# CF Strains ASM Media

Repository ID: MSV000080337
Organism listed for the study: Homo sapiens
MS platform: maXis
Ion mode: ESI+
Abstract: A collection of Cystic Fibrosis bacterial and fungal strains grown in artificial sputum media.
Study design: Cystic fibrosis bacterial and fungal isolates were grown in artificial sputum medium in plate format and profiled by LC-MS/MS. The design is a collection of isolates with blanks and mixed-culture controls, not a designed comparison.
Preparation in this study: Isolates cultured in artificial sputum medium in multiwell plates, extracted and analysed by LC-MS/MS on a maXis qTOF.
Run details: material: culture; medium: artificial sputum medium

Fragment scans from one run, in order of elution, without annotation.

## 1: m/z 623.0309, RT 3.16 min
INTENSE [>50%]: 393.969; 540.008; 623.032
MODERATE [10-50%]: 86.094; 101.071; 141.105; 154.082; 156.077; 183.110; 206.972; 215.135; 229.118; 240.101; 254.102; 254.127; 255.184; 269.996; 273.979; 290.919; 305.052; 320.010; 329.955; 336.974; 338.099; 412.217; 415.278; 425.262; 436.456; 455.991; 459.412; 471.234; 475.997; 480.858; 538.017; 558.018; 576.018

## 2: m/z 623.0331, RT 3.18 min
INTENSE [>50%]: 455.990; 477.998; 540.006; 558.024; 623.029
MODERATE [10-50%]: 106.054; 112.086; 115.084; 171.151; 185.101; 204.974; 214.089; 215.056; 226.124; 241.125; 244.125; 248.076; 258.171; 268.125; 270.006; 276.096; 287.943; 308.205; 318.902; 331.948; 373.958; 384.185; 393.970; 395.964; 396.184; 454.038; 457.983; 516.244; 559.004; 560.057; 607.298

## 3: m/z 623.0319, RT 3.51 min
INTENSE [>50%]: 623.034
MODERATE [10-50%]: 85.029; 117.065; 129.066; 145.061; 165.059; 167.049; 168.058; 199.965; 204.988; 211.144; 270.163; 272.167; 285.946; 318.242; 331.946; 334.839; 338.147; 342.161; 367.237; 391.226; 392.966; 395.967; 399.034; 456.008; 456.375; 457.182; 475.990; 478.001; 481.752; 495.009; 540.005; 541.015; 558.019; 577.258; 579.505

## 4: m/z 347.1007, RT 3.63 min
INTENSE [>50%]: 114.037; 160.042
MODERATE [10-50%]: 116.067
FAINT [<10%]: 84.084; 87.027; 99.045; 103.058; 112.088; 113.033; 118.066; 119.074; 120.078; 140.011; 142.032; 142.052; 143.076; 146.058; 159.079; 168.011; 182.068; 184.058; 191.080; 201.122; 202.113; 208.097; 211.040; 218.087; 225.037; 230.132; 231.107; 235.943; 249.085; 252.090; 254.010; 290.105; 301.086

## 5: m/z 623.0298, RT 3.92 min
INTENSE [>50%]: 540.008; 623.031
MODERATE [10-50%]: 84.022; 110.975; 127.082; 130.048; 131.998; 143.086; 154.082; 167.996; 174.055; 175.043; 175.116; 194.078; 230.074; 233.075; 233.099; 236.101; 249.129; 261.093; 281.016; 292.926; 294.216; 329.956; 334.927; 350.953; 351.973; 362.146; 396.888; 413.977; 422.503; 455.990; 475.991; 477.987; 494.487; 558.017

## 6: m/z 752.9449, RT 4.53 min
INTENSE [>50%]: 360.191
MODERATE [10-50%]: 133.083; 159.074; 175.027; 187.108; 198.139; 201.122; 209.099; 235.098; 244.097; 258.819; 265.190; 330.998; 341.139; 361.198; 362.123; 362.189; 362.373; 394.141; 397.237; 407.188; 425.253; 438.668; 467.272; 500.593; 512.907; 518.007; 546.743; 552.924; 561.300; 598.250; 615.324; 621.885; 653.019; 658.843; 677.112

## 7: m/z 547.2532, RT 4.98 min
INTENSE [>50%]: 547.253
MODERATE [10-50%]: 171.102; 266.172; 375.152; 519.255
FAINT [<10%]: 115.925; 115.957; 130.997; 168.938; 181.008; 182.039; 189.065; 196.874; 226.043; 227.111; 229.831; 231.043; 252.198; 289.144; 301.168; 306.992; 324.220; 334.109; 356.197; 357.921; 364.863; 421.201; 428.984; 429.280; 444.964; 452.146; 456.748; 491.266; 502.128; 521.256; 545.322

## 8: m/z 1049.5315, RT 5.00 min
INTENSE [>50%]: 525.269
MODERATE [10-50%]: 362.209; 426.201; 497.277; 498.276; 526.271; 527.276; 548.257
FAINT [<10%]: 126.033; 132.076; 136.081; 199.148; 200.145; 229.152; 235.146; 247.141; 256.828; 263.135; 290.007; 299.171; 327.141; 363.204; 381.188; 402.121; 480.240; 490.961; 527.345; 529.283; 547.248; 571.318; 617.218; 709.222; 872.881; 880.927; 922.031; 985.303

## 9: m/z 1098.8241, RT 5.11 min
INTENSE [>50%]: 540.915; 562.894
MODERATE [10-50%]: 538.916; 542.912; 544.908; 560.898; 563.896; 564.893
FAINT [<10%]: 123.043; 133.057; 136.076; 282.778; 354.114; 357.722; 395.235; 433.110; 448.762; 469.164; 480.901; 480.975; 500.933; 503.296; 530.651; 531.943; 541.919; 561.965; 562.792; 570.254; 578.983; 582.902; 636.022; 643.826; 744.314; 823.230; 1064.512; 1072.582

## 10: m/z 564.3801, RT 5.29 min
INTENSE [>50%]: 564.381
MODERATE [10-50%]: 87.042; 140.063; 156.985; 164.926; 191.024; 217.063; 221.949; 243.908; 246.919; 250.178; 262.079; 286.006; 296.827; 322.900; 328.140; 338.135; 338.955; 344.821; 356.178; 379.024; 384.029; 395.488; 400.691; 413.036; 416.011; 448.203; 478.158; 484.066; 530.853; 554.238; 561.288; 562.257

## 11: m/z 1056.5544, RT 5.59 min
INTENSE [>50%]: 548.285
MODERATE [10-50%]: 120.082; 136.062; 136.080; 159.091; 164.928; 199.139; 258.158; 263.148; 286.157; 320.148; 350.146; 362.198; 363.215; 385.224; 391.241; 410.203; 449.225; 450.218; 477.241; 481.265; 509.285; 510.287; 520.286; 521.301; 523.295; 544.973; 548.387; 549.291; 570.250; 828.285
FAINT [<10%]: 171.148; 332.160; 387.179; 521.169; 547.296

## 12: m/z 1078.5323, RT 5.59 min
INTENSE [>50%]: 570.267
MODERATE [10-50%]: 509.271; 531.258; 532.260; 548.285; 549.290; 565.124; 571.270
FAINT [<10%]: 104.057; 120.080; 187.154; 210.022; 326.989; 362.209; 376.304; 385.238; 409.159; 445.006; 477.220; 492.777; 494.681; 499.201; 502.769; 521.301; 522.281; 529.109; 529.159; 535.801; 553.171; 567.309; 573.290; 576.293; 586.218; 712.263; 1040.355; 1062.262

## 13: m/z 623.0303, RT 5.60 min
INTENSE [>50%]: 621.419; 623.037
MODERATE [10-50%]: 136.073; 167.998; 200.978; 201.153; 274.931; 278.137; 282.290; 292.929; 301.171; 329.899; 331.240; 371.962; 393.974; 396.943; 409.153; 413.972; 456.999; 457.978; 474.064; 477.988; 479.981; 540.007; 541.005; 558.010; 568.920; 586.233
FAINT [<10%]: 127.989; 275.745; 391.969; 449.306; 498.974; 509.240; 539.885; 562.094

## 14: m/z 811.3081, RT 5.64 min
INTENSE [>50%]: 425.137
MODERATE [10-50%]: 426.138; 427.135
FAINT [<10%]: 189.090; 391.132; 409.164; 426.189; 428.144; 570.265

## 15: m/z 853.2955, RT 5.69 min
INTENSE [>50%]: 409.163; 410.168
MODERATE [10-50%]: 121.062; 129.107; 184.077; 289.094; 376.174; 383.083; 417.180; 443.148; 463.127; 467.111; 467.246; 518.247; 529.956; 570.276; 575.525; 672.248; 720.297; 807.985; 808.107
FAINT [<10%]: 244.091; 284.006; 335.105; 387.179; 410.214; 411.177; 427.153; 437.241; 470.190; 599.505; 613.112; 644.180; 709.736; 722.155; 776.063

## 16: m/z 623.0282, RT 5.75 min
INTENSE [>50%]: 477.982; 540.008; 623.032
MODERATE [10-50%]: 87.046; 99.047; 121.998; 123.124; 139.086; 142.952; 178.117; 184.072; 187.031; 203.029; 208.960; 234.111; 252.311; 255.132; 264.928; 301.952; 318.891; 331.943; 353.012; 353.966; 373.337; 373.967; 393.972; 394.968; 397.233; 409.160; 409.223; 413.976; 445.325; 455.984; 558.009; 559.019; 567.120

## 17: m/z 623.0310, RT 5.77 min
INTENSE [>50%]: 558.015; 623.027
MODERATE [10-50%]: 99.010; 174.951; 226.979; 269.935; 274.924; 283.284; 289.943; 310.008; 324.295; 325.291; 329.954; 331.952; 344.740; 353.959; 391.352; 393.967; 394.030; 409.157; 409.195; 412.160; 415.976; 419.029; 445.505; 455.977; 461.109; 475.988; 477.997; 518.002; 532.250; 540.005; 595.375; 619.394; 620.394; 621.428

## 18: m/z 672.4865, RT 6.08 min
INTENSE [>50%]: 437.193
MODERATE [10-50%]: 147.046; 218.915; 258.292; 272.084; 310.236; 314.064; 317.076; 337.920; 344.134; 385.846; 396.203; 402.217; 437.669; 438.198; 439.195; 440.814; 449.150; 510.003; 510.164
FAINT [<10%]: 117.095; 186.078; 240.095; 297.718; 340.215; 370.807; 409.183; 414.273; 437.365; 486.869; 527.097; 545.220; 558.260; 560.964; 646.290; 647.276

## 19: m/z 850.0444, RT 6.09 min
INTENSE [>50%]: 437.193
MODERATE [10-50%]: 119.082; 175.035; 281.147; 355.751; 382.126; 415.214; 437.960; 438.197; 451.229; 457.101; 807.992
FAINT [<10%]: 115.034; 177.172; 184.072; 201.091; 232.853; 249.952; 364.176; 370.045; 399.069; 415.034; 435.422; 437.257; 453.212; 454.902; 489.012; 504.867; 588.999; 623.779; 630.894; 676.847; 726.852; 728.021; 754.075; 758.985

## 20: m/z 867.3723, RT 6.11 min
INTENSE [>50%]: 453.169
MODERATE [10-50%]: 437.194; 454.171; 455.168
FAINT [<10%]: 119.084; 120.088; 129.052; 135.076; 157.000; 195.804; 207.103; 295.989; 328.324; 345.090; 417.228; 430.228; 437.989; 438.194; 439.196; 450.314; 451.770; 453.038; 454.227; 456.171; 456.810; 457.309; 458.062; 507.089; 510.784; 739.101; 768.054; 776.339; 808.880; 825.650; 833.379

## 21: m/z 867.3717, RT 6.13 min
INTENSE [>50%]: 453.168
MODERATE [10-50%]: 454.173; 455.164
FAINT [<10%]: 230.156; 361.907; 412.386; 427.905; 437.196; 438.194; 439.184; 454.313; 454.360; 455.083; 456.180; 538.137; 629.526

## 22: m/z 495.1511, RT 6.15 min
INTENSE [>50%]: 437.195
MODERATE [10-50%]: 99.043; 105.067; 128.992; 145.056; 162.918; 201.150; 230.910; 233.136; 303.121; 438.196; 439.209
FAINT [<10%]: 82.945; 130.168; 133.099; 165.038; 215.082; 217.084; 263.123; 296.156; 325.262; 365.083; 394.212; 437.278; 438.101; 440.203; 440.811; 492.346; 493.387

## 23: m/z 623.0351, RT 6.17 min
INTENSE [>50%]: 540.009; 623.034
MODERATE [10-50%]: 171.172; 181.053; 184.073; 208.137; 287.942; 289.943; 290.004; 295.182; 308.261; 318.103; 321.177; 331.958; 364.863; 393.966; 405.981; 414.970; 433.073; 437.195; 437.270; 437.307; 438.201; 456.001; 477.989; 478.985; 479.028; 505.273; 513.353; 517.098; 539.281; 541.046; 542.022; 556.956; 558.019; 575.116

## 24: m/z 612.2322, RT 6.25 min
INTENSE [>50%]: 554.270
MODERATE [10-50%]: 135.076; 173.128; 187.148; 345.053; 357.147; 368.262; 404.037; 539.179; 554.875; 555.276; 556.277
FAINT [<10%]: 88.037; 292.201; 300.017; 330.980; 334.261; 341.004; 359.193; 366.148; 370.841; 375.164; 391.733; 396.192; 425.393; 436.850; 437.200; 438.188; 441.181; 451.170; 550.463; 553.957; 554.392; 570.232; 571.256; 576.260

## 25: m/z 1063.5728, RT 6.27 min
INTENSE [>50%]: 532.293
MODERATE [10-50%]: 120.084; 159.088; 184.056; 184.104; 199.173; 258.155; 259.168; 286.153; 306.160; 334.160; 346.217; 359.122; 385.222; 386.221; 433.223; 434.219; 504.291; 505.312; 533.289; 534.293; 554.279; 889.076
FAINT [<10%]: 256.824; 341.206; 351.982; 384.851; 487.264; 488.267; 530.880; 531.893; 532.370; 664.170; 744.537; 912.877; 1039.945

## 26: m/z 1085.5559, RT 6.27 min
INTENSE [>50%]: 554.271; 555.275
MODERATE [10-50%]: 387.237; 433.094; 464.749; 532.298; 533.291; 555.868; 556.276; 556.369; 767.822
FAINT [<10%]: 140.909; 159.099; 298.930; 328.252; 347.161; 347.221; 413.804; 502.944; 506.301; 532.356; 544.992; 553.214; 555.179; 556.102; 575.120; 576.236; 645.355; 668.691; 671.202; 725.567; 782.561; 859.157; 912.024; 996.109; 1071.034

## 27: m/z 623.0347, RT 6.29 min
INTENSE [>50%]: 477.988; 540.008; 558.010; 623.034
MODERATE [10-50%]: 117.998; 175.030; 186.966; 250.915; 270.009; 283.025; 289.946; 293.174; 303.082; 311.122; 319.303; 322.990; 323.193; 331.954; 333.045; 333.949; 337.281; 344.729; 349.986; 393.969; 396.034; 398.970; 415.970; 416.948; 455.995; 456.795; 540.071; 556.266; 562.746; 586.893; 588.855; 619.943

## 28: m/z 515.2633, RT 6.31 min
INTENSE [>50%]: 515.266
MODERATE [10-50%]: 79.056; 168.058; 184.072; 294.100; 311.126; 338.896; 341.206; 381.043
FAINT [<10%]: 162.044; 184.993; 217.075; 242.946; 246.903; 281.022; 298.147; 311.259; 322.840; 327.993; 367.133; 446.252; 453.187; 457.237; 488.283

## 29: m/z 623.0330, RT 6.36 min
INTENSE [>50%]: 455.984; 540.008; 623.031
MODERATE [10-50%]: 82.028; 140.970; 162.082; 171.144; 200.151; 217.087; 247.139; 264.033; 269.931; 274.865; 275.112; 289.943; 311.891; 312.014; 320.160; 331.954; 332.964; 337.255; 351.956; 353.965; 356.813; 358.166; 379.016; 379.845; 413.976; 417.452; 441.695; 458.982; 476.011; 477.994; 541.012; 558.007; 621.255

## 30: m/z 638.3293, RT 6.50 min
INTENSE [>50%]: 638.330
MODERATE [10-50%]: 199.139
FAINT [<10%]: 123.082; 186.119; 204.098; 208.045; 211.133; 237.178; 252.264; 288.182; 295.097; 302.992; 323.161; 328.226; 341.025; 348.166; 355.215; 363.289; 365.133; 411.160; 453.280; 461.207; 479.259; 481.214; 511.161; 518.970; 522.263; 535.203; 538.275; 567.258; 576.814; 580.194; 580.285; 594.410; 598.872; 611.350

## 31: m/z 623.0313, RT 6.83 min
INTENSE [>50%]: 540.001; 623.028
MODERATE [10-50%]: 125.066; 133.087; 187.946; 248.999; 268.936; 280.852; 289.943; 295.250; 325.237; 336.954; 351.952; 351.993; 391.985; 393.969; 402.045; 411.980; 413.986; 456.069; 456.993; 477.995; 478.980; 487.054; 498.256; 507.089; 508.316; 512.155; 530.257; 531.059; 541.001; 558.016; 559.036; 611.995; 620.376; 620.963

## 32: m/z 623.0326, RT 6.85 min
INTENSE [>50%]: 540.012; 623.035
MODERATE [10-50%]: 135.000; 171.141; 202.104; 203.057; 204.087; 225.069; 228.984; 233.002; 243.061; 252.270; 268.870; 277.210; 290.920; 333.945; 346.069; 370.967; 371.975; 374.010; 391.975; 392.922; 415.975; 455.986; 473.065; 475.998; 483.520; 492.222; 494.014; 558.017; 558.857; 563.359; 577.831; 580.275; 581.823; 620.368

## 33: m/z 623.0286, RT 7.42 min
INTENSE [>50%]: 540.003; 623.031
MODERATE [10-50%]: 167.975; 168.004; 168.060; 171.103; 186.173; 194.158; 204.087; 217.125; 231.899; 236.758; 242.285; 246.922; 269.934; 279.136; 286.335; 292.929; 311.947; 340.288; 350.268; 383.180; 391.975; 393.967; 413.972; 440.293; 455.981; 471.872; 474.008; 487.058; 487.277; 500.810; 502.489; 557.077; 574.362; 620.700

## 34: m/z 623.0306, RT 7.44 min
INTENSE [>50%]: 540.007; 623.029
MODERATE [10-50%]: 96.078; 105.112; 126.100; 129.100; 171.120; 184.070; 206.982; 244.930; 245.930; 248.922; 251.084; 270.987; 325.165; 331.948; 345.238; 349.978; 351.959; 354.956; 394.962; 396.002; 413.990; 415.965; 440.414; 456.014; 457.989; 460.456; 475.986; 485.335; 494.010; 504.210; 519.070; 523.664; 540.112; 540.999

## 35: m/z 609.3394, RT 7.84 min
INTENSE [>50%]: 609.339
MODERATE [10-50%]: 184.073
FAINT [<10%]: 99.083; 104.108; 107.102; 146.073; 146.980; 164.928; 173.026; 175.032; 177.127; 178.136; 209.109; 212.093; 235.128; 244.871; 250.993; 256.003; 264.271; 301.137; 319.217; 346.203; 364.848; 395.326; 396.773; 425.395; 426.406; 467.359; 476.816; 477.285; 599.845; 606.279; 606.328; 606.484; 606.592

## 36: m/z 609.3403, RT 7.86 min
INTENSE [>50%]: 609.340
MODERATE [10-50%]: 184.072; 425.396
FAINT [<10%]: 77.872; 101.069; 178.133; 184.102; 185.077; 216.867; 242.281; 264.262; 276.224; 302.153; 311.263; 312.164; 319.910; 321.245; 330.250; 335.010; 341.308; 343.272; 348.333; 355.214; 355.792; 369.354; 373.149; 390.837; 426.389; 434.866; 461.275; 472.006; 493.334; 502.507; 516.433; 575.316; 607.043

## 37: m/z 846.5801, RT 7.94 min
INTENSE [>50%]: 184.071
MODERATE [10-50%]: 87.044; 97.104; 117.090; 185.070; 204.100; 251.179; 325.112; 502.311; 661.616
FAINT [<10%]: 161.084; 204.128; 225.037; 342.816; 362.195; 372.339; 412.374; 415.148; 496.270; 515.855; 566.529; 577.540; 627.553; 662.614; 664.467; 667.524; 703.659; 724.502; 725.548; 773.683; 780.545; 788.516; 790.499; 792.490; 837.665; 843.515

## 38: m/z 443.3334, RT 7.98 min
INTENSE [>50%]: 443.336
MODERATE [10-50%]: 96.086; 97.098; 109.105; 125.102; 173.076; 184.077; 252.153; 261.133; 305.166; 310.369; 340.321; 372.171; 400.059; 425.335; 441.350
FAINT [<10%]: 155.011; 164.920; 190.050; 223.070; 283.266; 339.229; 360.212; 401.300; 404.692; 425.180; 434.692; 438.863; 440.405

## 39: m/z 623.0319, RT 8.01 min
INTENSE [>50%]: 333.952; 558.023; 623.026
MODERATE [10-50%]: 115.966; 184.072; 242.290; 245.939; 252.267; 264.120; 264.261; 265.274; 267.981; 268.988; 292.006; 295.148; 309.963; 331.954; 332.947; 334.943; 352.000; 366.163; 414.982; 415.975; 426.242; 455.988; 456.990; 457.977; 475.986; 477.989; 540.013; 541.005; 552.690; 597.259; 607.111; 619.444; 620.441

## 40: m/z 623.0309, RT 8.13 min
INTENSE [>50%]: 455.991; 476.001; 477.979; 540.004; 623.037
MODERATE [10-50%]: 53.989; 125.995; 176.117; 203.077; 225.992; 244.911; 248.145; 250.093; 252.289; 265.264; 267.022; 290.925; 311.245; 339.215; 352.997; 354.930; 373.952; 393.959; 394.050; 413.983; 415.977; 439.415; 457.973; 476.044; 540.049; 557.999; 588.444; 589.332; 602.023; 618.928; 621.404
